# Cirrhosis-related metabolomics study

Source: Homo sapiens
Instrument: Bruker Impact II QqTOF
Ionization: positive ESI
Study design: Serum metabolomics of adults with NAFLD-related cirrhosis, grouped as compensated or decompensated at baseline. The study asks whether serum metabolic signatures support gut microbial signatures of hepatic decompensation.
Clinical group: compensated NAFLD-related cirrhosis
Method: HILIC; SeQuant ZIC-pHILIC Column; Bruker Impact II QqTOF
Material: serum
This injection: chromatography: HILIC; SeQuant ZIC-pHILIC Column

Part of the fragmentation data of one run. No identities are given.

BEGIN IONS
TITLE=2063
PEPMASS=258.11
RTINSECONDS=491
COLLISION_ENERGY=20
84.05 999
118.09 788
130.05 297
140.07 263
144.11 239
END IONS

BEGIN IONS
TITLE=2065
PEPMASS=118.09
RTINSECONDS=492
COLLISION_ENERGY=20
118.09 999
END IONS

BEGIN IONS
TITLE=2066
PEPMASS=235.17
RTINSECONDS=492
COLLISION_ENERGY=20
118.09 999
119.09 49
END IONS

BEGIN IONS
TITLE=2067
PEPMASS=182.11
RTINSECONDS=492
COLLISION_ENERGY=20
69.04 999
129.06 293
END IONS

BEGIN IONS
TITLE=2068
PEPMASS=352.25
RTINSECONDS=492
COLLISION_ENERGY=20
76.04 52
84.05 123
118.09 999
119.09 64
187.08 346
235.17 400
236.17 33
END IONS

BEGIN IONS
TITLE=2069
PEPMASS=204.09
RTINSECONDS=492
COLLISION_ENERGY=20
76.04 201
84.05 999
138.06 90
187.08 275
END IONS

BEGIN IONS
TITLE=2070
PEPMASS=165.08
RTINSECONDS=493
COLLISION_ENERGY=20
120.09 999
END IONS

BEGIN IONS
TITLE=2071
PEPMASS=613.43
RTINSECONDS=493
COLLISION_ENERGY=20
496.35 999
497.35 469
613.43 470
END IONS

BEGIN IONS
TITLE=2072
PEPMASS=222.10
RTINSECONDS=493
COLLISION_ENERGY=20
84.05 362
126.06 552
138.06 999
144.07 729
END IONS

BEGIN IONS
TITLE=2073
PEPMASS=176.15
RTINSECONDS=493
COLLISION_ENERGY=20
118.09 999
119.09 51
END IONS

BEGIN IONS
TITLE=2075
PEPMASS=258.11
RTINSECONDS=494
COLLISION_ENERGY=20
84.05 999
118.09 148
129.07 114
130.05 327
147.08 98
241.09 124
END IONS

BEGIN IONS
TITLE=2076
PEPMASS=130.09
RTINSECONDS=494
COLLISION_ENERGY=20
84.05 65
84.08 999
130.09 99
END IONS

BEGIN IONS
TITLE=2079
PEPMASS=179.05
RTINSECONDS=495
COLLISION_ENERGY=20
69.04 999
119.09 858
END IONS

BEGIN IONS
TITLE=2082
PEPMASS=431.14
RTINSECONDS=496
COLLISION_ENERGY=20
155.02 368
209.06 658
245.08 999
313.28 492
314.28 731
394.25 453
END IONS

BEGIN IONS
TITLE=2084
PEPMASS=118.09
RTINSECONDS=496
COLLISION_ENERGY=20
118.09 999
END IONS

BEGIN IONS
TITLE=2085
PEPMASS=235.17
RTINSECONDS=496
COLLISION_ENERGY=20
118.09 999
119.09 55
END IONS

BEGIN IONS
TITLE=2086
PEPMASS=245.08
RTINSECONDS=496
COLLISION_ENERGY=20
82.03 146
84.05 134
96.05 81
100.04 92
118.09 999
119.09 66
120.05 74
125.04 582
148.04 92
151.06 71
155.05 372
163.06 109
167.05 181
179.05 149
187.08 65
191.05 233
209.06 341
END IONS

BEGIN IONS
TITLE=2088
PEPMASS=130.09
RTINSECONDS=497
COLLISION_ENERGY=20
67.06 34
73.07 22
82.07 26
84.05 28
84.08 999
85.09 57
130.09 96
END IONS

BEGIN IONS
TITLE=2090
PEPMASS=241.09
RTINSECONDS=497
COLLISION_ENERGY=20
84.05 999
END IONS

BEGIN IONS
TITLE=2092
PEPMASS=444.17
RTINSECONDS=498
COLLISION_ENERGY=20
258.12 999
END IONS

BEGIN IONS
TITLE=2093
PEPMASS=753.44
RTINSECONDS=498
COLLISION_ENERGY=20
496.35 999
497.35 263
END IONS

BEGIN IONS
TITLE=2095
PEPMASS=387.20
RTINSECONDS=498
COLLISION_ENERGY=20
130.09 999
END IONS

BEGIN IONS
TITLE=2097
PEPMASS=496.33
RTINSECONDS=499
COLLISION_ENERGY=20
86.10 35
104.11 586
105.12 30
184.08 598
185.08 36
258.12 16
313.28 13
478.34 50
479.34 17
494.33 14
496.35 999
END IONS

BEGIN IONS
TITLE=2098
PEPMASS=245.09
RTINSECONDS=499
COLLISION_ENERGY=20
82.03 84
118.09 999
125.04 343
148.04 76
155.05 346
163.06 106
179.05 92
191.05 227
209.06 210
END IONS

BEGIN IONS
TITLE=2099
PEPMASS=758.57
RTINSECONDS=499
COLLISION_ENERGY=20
184.08 791
758.58 999
END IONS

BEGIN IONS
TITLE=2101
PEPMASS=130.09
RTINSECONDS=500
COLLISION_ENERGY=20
67.06 26
84.08 999
85.09 70
130.09 125
END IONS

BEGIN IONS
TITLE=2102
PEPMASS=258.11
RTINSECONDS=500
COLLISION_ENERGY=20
84.05 999
85.05 43
102.06 32
129.07 136
130.05 342
130.09 26
147.08 54
167.09 25
195.08 33
223.08 26
241.09 114
258.12 37
END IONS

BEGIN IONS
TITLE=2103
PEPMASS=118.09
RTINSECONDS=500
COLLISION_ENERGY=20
72.08 25
118.09 999
END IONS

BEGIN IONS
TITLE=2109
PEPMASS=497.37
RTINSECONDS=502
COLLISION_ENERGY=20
86.10 39
104.11 925
105.11 42
184.08 999
185.08 61
258.12 25
313.28 28
478.34 100
479.34 29
497.35 575
END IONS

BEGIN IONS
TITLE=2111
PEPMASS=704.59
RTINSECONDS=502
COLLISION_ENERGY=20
184.08 999
185.08 74
702.58 60
704.58 200
END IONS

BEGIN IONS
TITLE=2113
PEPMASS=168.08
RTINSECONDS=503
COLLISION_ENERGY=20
120.09 714
168.07 999
END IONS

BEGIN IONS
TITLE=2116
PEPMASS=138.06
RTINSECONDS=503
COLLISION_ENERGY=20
138.06 999
END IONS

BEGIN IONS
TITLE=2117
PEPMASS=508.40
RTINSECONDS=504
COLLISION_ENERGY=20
104.11 999
184.08 338
508.39 633
END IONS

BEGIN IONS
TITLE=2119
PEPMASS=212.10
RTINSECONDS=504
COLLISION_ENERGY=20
212.10 999
END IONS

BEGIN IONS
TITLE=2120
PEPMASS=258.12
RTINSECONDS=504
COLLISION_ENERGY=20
84.05 999
85.05 43
101.07 34
129.07 89
130.05 337
132.11 29
147.08 45
195.08 41
223.08 29
240.10 36
241.09 121
258.11 30
END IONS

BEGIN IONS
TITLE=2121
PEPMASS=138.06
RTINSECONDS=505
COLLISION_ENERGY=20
93.06 539
138.06 999
END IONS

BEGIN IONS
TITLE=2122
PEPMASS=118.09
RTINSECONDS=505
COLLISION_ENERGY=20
72.08 44
118.09 999
END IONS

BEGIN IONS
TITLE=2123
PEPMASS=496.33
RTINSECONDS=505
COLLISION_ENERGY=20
86.10 30
104.11 548
105.11 27
184.08 548
185.08 36
258.12 17
313.28 16
478.34 53
496.35 999
END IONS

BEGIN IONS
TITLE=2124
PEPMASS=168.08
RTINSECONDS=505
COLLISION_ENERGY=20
120.09 850
168.07 999
END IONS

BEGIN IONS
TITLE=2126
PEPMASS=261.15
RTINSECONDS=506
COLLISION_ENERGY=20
84.05 999
85.05 596
86.10 937
132.11 552
END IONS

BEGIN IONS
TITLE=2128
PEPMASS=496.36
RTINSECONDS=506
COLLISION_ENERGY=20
86.10 23
104.11 497
105.11 31
184.08 519
185.08 28
258.12 16
313.28 16
478.34 49
494.33 12
496.35 999
END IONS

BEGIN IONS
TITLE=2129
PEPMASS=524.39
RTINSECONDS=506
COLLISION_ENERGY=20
86.10 17
104.11 492
105.11 25
184.08 467
185.08 27
258.12 15
341.31 17
506.37 38
507.37 20
522.36 181
524.38 999
END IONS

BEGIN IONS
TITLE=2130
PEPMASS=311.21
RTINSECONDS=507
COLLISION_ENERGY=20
311.21 999
END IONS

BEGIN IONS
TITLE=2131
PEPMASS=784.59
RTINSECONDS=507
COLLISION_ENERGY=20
184.08 999
782.58 344
784.60 473
END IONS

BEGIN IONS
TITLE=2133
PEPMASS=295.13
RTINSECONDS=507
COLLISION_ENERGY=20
120.09 999
166.09 536
END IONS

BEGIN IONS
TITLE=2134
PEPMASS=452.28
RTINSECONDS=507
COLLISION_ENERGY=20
98.99 186
155.02 638
173.03 193
263.24 424
337.28 999
338.28 235
339.30 391
417.25 633
419.26 343
420.27 145
END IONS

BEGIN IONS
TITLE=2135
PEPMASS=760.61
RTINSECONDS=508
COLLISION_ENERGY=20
184.08 999
758.58 845
760.60 529
END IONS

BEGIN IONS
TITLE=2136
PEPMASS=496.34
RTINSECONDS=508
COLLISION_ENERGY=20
86.10 25
104.11 525
105.12 24
184.08 573
185.08 36
258.12 18
313.28 13
478.34 46
479.34 14
496.35 999
END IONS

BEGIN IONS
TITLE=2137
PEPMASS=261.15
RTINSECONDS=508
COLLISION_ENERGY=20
84.05 918
86.10 999
130.06 302
132.11 814
244.13 135
261.15 201
END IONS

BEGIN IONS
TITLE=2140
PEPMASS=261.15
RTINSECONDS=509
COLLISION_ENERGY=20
84.05 999
85.05 126
86.10 915
130.05 144
132.11 837
198.12 117
261.15 177
END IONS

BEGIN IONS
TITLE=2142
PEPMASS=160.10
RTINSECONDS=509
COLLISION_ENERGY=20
160.10 999
END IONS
